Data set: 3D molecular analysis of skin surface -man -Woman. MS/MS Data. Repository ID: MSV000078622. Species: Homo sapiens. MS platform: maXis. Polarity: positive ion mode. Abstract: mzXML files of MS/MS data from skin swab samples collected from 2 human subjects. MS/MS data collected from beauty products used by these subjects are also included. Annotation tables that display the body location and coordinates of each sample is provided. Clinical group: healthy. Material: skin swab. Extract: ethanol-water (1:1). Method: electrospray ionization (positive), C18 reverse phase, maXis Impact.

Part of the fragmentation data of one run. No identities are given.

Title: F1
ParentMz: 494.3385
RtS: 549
Mz: [134.994,135.010,158.969,239.030,270.949,270.975,336.797,352.703,353.242,355.876,373.209,395.172,463.269,491.794,491.865,491.935,492.660,494.345]
i: [28,34,25,25,32,28,22,29,29,23,32,41,35,27,34,27,26,100]

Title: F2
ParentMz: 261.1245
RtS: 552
Mz: [130.028,131.047,135.004,169.983,186.089,210.085,219.225,219.800,233.165,236.746,251.900,259.083,259.106]
i: [85,27,100,45,62,50,35,72,47,22,67,77,67]

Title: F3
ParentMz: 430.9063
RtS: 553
Mz: [90.991,131.086,149.028,158.966,168.040,181.130,202.986,226.952,227.952,231.079,260.931,295.941,312.310,321.139,362.923,366.073,429.233,429.317]
i: [9,9,8,12,11,11,8,100,8,8,8,11,9,10,10,8,9,15]

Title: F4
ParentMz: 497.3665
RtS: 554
Mz: [110.142,158.966,226.950,253.063,294.928,294.953,295.947,359.070,362.923,441.291,494.352,494.836,494.971,495.233,495.268,495.349,495.401,495.560]
i: [10,12,100,11,18,11,10,12,27,12,15,10,15,12,10,20,10,13]

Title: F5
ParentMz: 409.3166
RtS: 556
Mz: [131.853,132.031,158.964,214.251,226.951,239.991,251.168,252.884,264.233,264.907,270.982,271.985,318.013,371.159,403.850,406.729,407.204,407.315]
i: [72,69,56,50,37,60,49,45,37,62,60,46,42,42,39,60,100,44]

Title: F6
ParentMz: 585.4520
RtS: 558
Mz: [101.992,135.002,212.251,226.947,240.886,255.234,266.165,362.935,430.914,449.916,450.009,490.718,548.839,582.446,582.946,583.359,583.444,583.593]
i: [22,41,21,27,21,25,28,20,20,28,25,22,23,100,66,31,42,23]

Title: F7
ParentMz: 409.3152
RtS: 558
Mz: [135.002,136.007,137.007,146.808,165.056,207.959,217.103,258.065,270.978,287.289,296.897,304.969,327.066,339.164,343.234,361.890,407.078,407.218]
i: [100,55,45,44,64,49,51,49,100,51,50,52,45,53,51,66,47,64]

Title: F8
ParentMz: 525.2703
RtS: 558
Mz: [218.925,226.960,388.856,428.122,433.525,436.173,447.290,456.819,489.788,491.005,507.752,509.458,522.350,522.598,523.200,523.269,523.366,523.683]
i: [64,77,66,69,70,57,67,59,64,61,64,61,80,100,69,59,75,61]

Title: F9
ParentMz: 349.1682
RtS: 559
Mz: [86.980,147.016,176.080,226.777,289.926,304.927,347.171]
i: [73,73,100,10,92,63,49]

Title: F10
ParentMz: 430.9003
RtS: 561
Mz: [133.926,155.074,160.973,202.981,223.259,226.951,243.049,259.069,294.940,296.986,308.013,317.122,362.158,362.926,363.939,429.171,429.248,429.324]
i: [22,17,15,17,18,100,23,20,50,16,21,16,18,74,16,23,15,36]

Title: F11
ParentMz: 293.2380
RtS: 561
Mz: [112.116,137.931,140.114,140.151,142.122,152.070,158.119,158.936,158.965,158.989,160.135,161.137,226.949,233.289,265.194,273.213,274.230,274.248]
i: [8,8,8,8,11,9,9,12,8,10,100,17,13,8,8,15,8,8]

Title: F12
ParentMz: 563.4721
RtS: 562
Mz: [141.168,152.127,195.214,197.224,226.954,294.006,294.936,313.310,347.127,362.929,430.493,430.913,440.205,474.910,529.322,561.403,561.435,563.477]
i: [27,27,26,76,100,27,31,35,27,66,34,40,32,27,28,29,28,31]

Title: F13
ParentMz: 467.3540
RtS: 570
Mz: [90.985,226.950,243.947,265.963,270.985,271.995,277.046,285.298,307.961,330.269,401.280,418.886,434.930,451.314,464.151,465.172,465.305,465.376]
i: [71,83,100,63,86,63,73,60,92,92,81,67,81,77,86,62,62,62]

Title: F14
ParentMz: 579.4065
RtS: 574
Mz: [164.920,184.889,210.934,252.906,267.104,307.856,351.710,379.913,449.283,451.374,476.794,511.369,527.351,553.797,559.879,576.381,577.355,577.391]
i: [71,88,90,90,75,73,73,100,79,81,69,79,94,77,87,71,85,85]

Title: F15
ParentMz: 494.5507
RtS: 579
Mz: [135.000,215.999,226.950,242.281,244.925,270.334,271.329,299.354,313.191,316.000,327.156,362.923,363.303,366.249,397.395,442.807,479.245,491.296]
i: [20,15,100,35,16,22,19,19,17,14,16,16,18,20,30,18,17,20]

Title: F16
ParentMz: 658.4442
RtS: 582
Mz: [130.042,150.970,214.090,226.946,227.196,270.977,319.235,374.152,375.180,502.318,509.426,623.916,625.433,632.461,633.111,651.942,655.340,655.932]
i: [54,66,60,56,57,93,62,54,70,54,74,62,56,100,65,65,71,77]

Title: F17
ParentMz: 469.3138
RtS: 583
Mz: [158.967,197.982,226.956,227.968,264.929,265.960,289.093,314.894,329.182,379.103,381.163,403.180,403.472,450.224,452.241,467.205,467.263,467.428]
i: [71,86,82,59,71,100,93,36,62,46,73,79,23,46,29,48,79,52]

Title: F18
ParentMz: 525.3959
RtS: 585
Mz: [156.958,169.050,226.950,227.952,252.871,270.320,325.052,326.835,341.988,409.328,418.035,489.311,490.805,507.397,518.992,521.816,522.239,522.595]
i: [100,65,81,76,65,92,68,71,65,81,68,69,85,92,74,77,71,82]

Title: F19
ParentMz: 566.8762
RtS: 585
Mz: [107.089,135.009,184.885,224.185,226.949,230.012,270.978,294.939,348.756,362.926,364.918,430.908,431.901,431.936,498.897,500.869,564.492,565.258]
i: [22,19,20,26,65,26,29,22,24,100,20,42,23,23,17,19,17,18]

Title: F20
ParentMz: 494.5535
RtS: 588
Mz: [113.062,135.007,158.969,226.950,242.281,260.941,270.314,270.972,271.320,286.120,294.003,354.069,362.920,423.199,455.845,487.782,492.143,492.249]
i: [20,19,21,100,22,21,33,16,29,17,18,16,19,22,17,18,17,19]

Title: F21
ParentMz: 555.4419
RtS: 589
Mz: [135.009,325.064,335.998,337.261,362.928,410.934,416.967,420.898,474.950,520.872,542.670,551.814,551.846,552.276,552.353,552.695,553.428,553.704]
i: [58,65,60,63,60,66,77,75,60,60,80,80,85,63,100,85,72,80]

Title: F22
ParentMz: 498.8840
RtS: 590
Mz: [158.964,167.025,226.214,226.918,226.951,254.005,293.966,314.227,362.927,403.196,409.152,430.913,495.569,496.306,496.563,496.812,497.322,497.375]
i: [42,14,15,17,100,16,14,20,67,14,15,41,20,20,25,15,14,24]

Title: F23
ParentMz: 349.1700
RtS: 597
Mz: [101.950,116.025,158.964,160.133,218.173,263.710,307.148,343.315,347.145,347.242]
i: [65,19,33,44,100,45,47,14,43,18]

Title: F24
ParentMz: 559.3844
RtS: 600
Mz: [158.967,197.974,199.899,249.914,340.363,344.141,353.055,354.893,363.159,383.272,408.190,411.264,422.887,525.342,557.331,557.435,557.517,559.392]
i: [22,21,30,19,25,20,27,17,20,17,25,18,17,17,17,19,16,100]

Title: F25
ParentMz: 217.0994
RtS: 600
Mz: [91.103,100.944,126.914,132.175,152.931,197.806]
i: [63,100,74,74,60,85]

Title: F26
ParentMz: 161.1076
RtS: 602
Mz: [91.061,100.958,118.066,126.961,127.057,130.938,131.073,133.078,145.079,146.081,146.097,146.163,147.120,161.107]
i: [36,32,34,41,8,30,35,52,33,33,27,7,16,100]

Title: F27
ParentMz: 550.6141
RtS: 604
Mz: [127.039,137.009,200.877,242.929,245.108,276.030,296.325,367.266,381.292,401.930,481.259,498.885,514.921,524.831,547.213,547.409,548.438,548.620]
i: [71,48,73,92,85,92,79,100,65,65,67,56,96,65,23,50,75,63]

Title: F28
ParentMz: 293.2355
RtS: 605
Mz: [84.948,122.023,127.844,128.107,134.090,136.954,142.120,154.013,158.962,160.135,161.134,168.898,226.950,232.197,291.144]
i: [17,14,18,12,15,14,15,7,17,100,12,6,16,9,12]

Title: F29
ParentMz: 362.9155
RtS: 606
Mz: [158.851,158.965,159.037,161.142,173.207,226.952,294.946,301.890,360.162,361.125]
i: [39,100,15,42,5,50,19,23,38,33]
